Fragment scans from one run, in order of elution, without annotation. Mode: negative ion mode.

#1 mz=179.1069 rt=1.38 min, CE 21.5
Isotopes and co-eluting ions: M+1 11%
#m/z	intensidade
134.9866	0.01
179.1069	1.00

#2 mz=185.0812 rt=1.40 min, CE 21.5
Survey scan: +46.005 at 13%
#m/z	intensidade
99.9243	0.07
123.0806	0.09
125.0956	0.11
140.8676	0.08
140.8985	0.24
141.0908	0.78
141.9039	0.11
146.9409	0.08
156.8937	0.32
185.0813	1.00

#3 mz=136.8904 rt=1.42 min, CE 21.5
#m/z	intensidade
77.9145	0.01
93.0329	0.07
99.9246	0.02
136.8906	1.00

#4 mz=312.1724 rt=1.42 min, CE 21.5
#m/z	intensidade
77.0742	0.01
140.1152	0.02
163.8398	0.02
171.1015	0.06
172.1050	0.06
201.1133	0.01
202.1153	0.01
276.2060	0.02
294.2149	0.08
312.1729	1.00

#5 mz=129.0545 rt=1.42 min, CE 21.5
#m/z	intensidade
84.9836	0.54
85.0281	0.48
99.9241	1.00
129.0544	0.61

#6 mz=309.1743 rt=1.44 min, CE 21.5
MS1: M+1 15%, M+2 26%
#m/z	intensidade
171.1016	0.01
291.1971	0.01
309.1743	1.00

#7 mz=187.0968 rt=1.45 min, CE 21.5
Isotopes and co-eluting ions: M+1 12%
#m/z	intensidade
70.9025	0.05
70.9068	0.05
113.9248	0.06
125.0959	0.50
141.1272	0.06
142.8969	0.04
143.8984	0.04
158.8920	0.05
159.8924	0.07
187.0969	1.00

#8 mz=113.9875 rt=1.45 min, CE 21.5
#m/z	intensidade
68.9943	1.00
69.9976	0.83
97.9299	0.45
113.9875	0.22

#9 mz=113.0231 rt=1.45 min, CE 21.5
#m/z	intensidade
68.9943	1.00

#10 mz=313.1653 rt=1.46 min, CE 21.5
#m/z	intensidade
75.0072	0.18
91.0207	0.30
163.8393	0.08
171.1011	0.04
249.2226	0.02
255.2329	0.03
267.1956	0.03
295.2233	0.04
297.0446	0.03
313.1677	1.00

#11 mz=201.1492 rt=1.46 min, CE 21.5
#m/z	intensidade
59.0124	0.08
99.9243	0.77
112.9385	0.07
155.1425	0.07
156.8938	0.24
159.8929	0.06
183.1006	0.04
183.8548	0.04
201.1490	1.00

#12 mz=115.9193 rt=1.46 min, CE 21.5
#m/z	intensidade
99.9243	0.10
115.9194	1.00

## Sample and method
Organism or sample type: Solanum lycopersicum
Acquired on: Thermo Q Exactive Plus Orbitrap
Preparation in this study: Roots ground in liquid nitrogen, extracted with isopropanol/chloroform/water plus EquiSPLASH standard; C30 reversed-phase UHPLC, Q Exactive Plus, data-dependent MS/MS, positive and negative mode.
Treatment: control (no waterlogging)
Extract: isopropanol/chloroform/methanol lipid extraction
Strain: Moneymaker
Material: roots
Method: C30 reversed phase, negative mode
Data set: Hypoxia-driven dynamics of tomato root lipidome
